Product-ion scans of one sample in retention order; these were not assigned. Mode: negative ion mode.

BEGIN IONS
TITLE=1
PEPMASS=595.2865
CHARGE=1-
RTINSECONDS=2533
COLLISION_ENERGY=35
315.0330 100
241.0739 58
279.2472 38
223.1036 29
333.1241 12
259.0897 3
415.1832 2
END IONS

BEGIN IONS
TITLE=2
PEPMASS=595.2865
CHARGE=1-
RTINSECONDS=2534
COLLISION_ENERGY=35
315.0186 100
241.0056 67
222.9623 34
316.0886 31
280.2859 24
279.2933 24
242.0836 15
333.0411 11
224.0623 6
334.1567 4
259.0668 4
415.1210 2
416.2324 2
END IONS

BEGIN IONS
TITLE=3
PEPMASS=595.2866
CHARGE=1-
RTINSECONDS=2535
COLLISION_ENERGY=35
315.0266 100
241.0659 60
279.3186 36
223.0435 32
333.1155 12
415.2531 3
259.0709 2
END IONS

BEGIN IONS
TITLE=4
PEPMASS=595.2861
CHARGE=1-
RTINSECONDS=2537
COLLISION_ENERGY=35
315.0493 100
240.9804 59
279.2386 32
222.9922 29
333.0826 10
259.0417 3
415.1546 3
433.4180 1
END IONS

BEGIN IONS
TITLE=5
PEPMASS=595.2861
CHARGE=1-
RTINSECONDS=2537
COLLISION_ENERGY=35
315.0203 100
241.0216 59
222.9990 32
316.1246 25
279.2261 25
280.2795 18
242.1656 11
333.1000 11
224.0064 6
259.0908 5
334.0782 3
415.3666 2
416.2042 1
END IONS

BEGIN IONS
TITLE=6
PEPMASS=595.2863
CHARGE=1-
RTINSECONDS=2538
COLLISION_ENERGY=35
315.0682 100
240.9942 63
279.2831 41
223.0773 31
333.1030 10
259.1057 3
415.1842 2
END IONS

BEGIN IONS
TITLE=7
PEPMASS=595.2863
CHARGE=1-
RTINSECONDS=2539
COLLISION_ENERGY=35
315.0190 100
241.0452 68
222.9683 34
316.1300 32
279.2583 24
280.3314 22
242.0760 12
333.0910 10
224.0511 6
259.1124 3
334.1265 3
415.0296 2
416.4578 2
171.0491 2
END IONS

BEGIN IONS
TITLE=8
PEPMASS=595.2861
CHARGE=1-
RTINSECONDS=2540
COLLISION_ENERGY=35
315.0321 100
241.0884 57
279.3390 34
223.0159 27
333.0014 12
259.0545 4
415.0688 2
END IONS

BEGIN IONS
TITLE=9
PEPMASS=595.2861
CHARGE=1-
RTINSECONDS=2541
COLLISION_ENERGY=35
315.0928 100
241.0134 69
316.1375 40
223.0422 32
280.2754 29
279.2975 25
242.0807 16
333.1266 10
224.0917 8
334.0652 6
259.0790 3
416.1139 3
415.2671 2
END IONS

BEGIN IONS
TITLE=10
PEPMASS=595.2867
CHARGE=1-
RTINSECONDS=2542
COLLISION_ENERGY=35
315.0397 100
241.0821 55
279.2258 41
223.0166 31
333.0640 10
415.2092 2
259.1021 2
END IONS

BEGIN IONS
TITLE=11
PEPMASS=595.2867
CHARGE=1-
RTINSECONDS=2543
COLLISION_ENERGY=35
315.0203 100
241.0528 68
316.0945 39
223.1150 31
279.2687 25
242.1245 14
333.0870 10
223.9901 9
334.1115 5
259.0408 4
416.2806 3
434.2037 2
415.1825 1
END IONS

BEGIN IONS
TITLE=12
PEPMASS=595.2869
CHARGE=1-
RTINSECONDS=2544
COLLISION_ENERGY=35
315.0380 100
241.0833 60
279.2700 38
223.1423 31
333.1250 10
259.1556 3
415.2617 1
END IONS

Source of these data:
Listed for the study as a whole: Jatropha curcas, blank sample
Instrument: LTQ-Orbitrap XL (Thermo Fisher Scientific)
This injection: dev stage: stage 1 (female flower-buds); tissue: fruit; isolate: KDRI2022_SE15_JC0001
Title: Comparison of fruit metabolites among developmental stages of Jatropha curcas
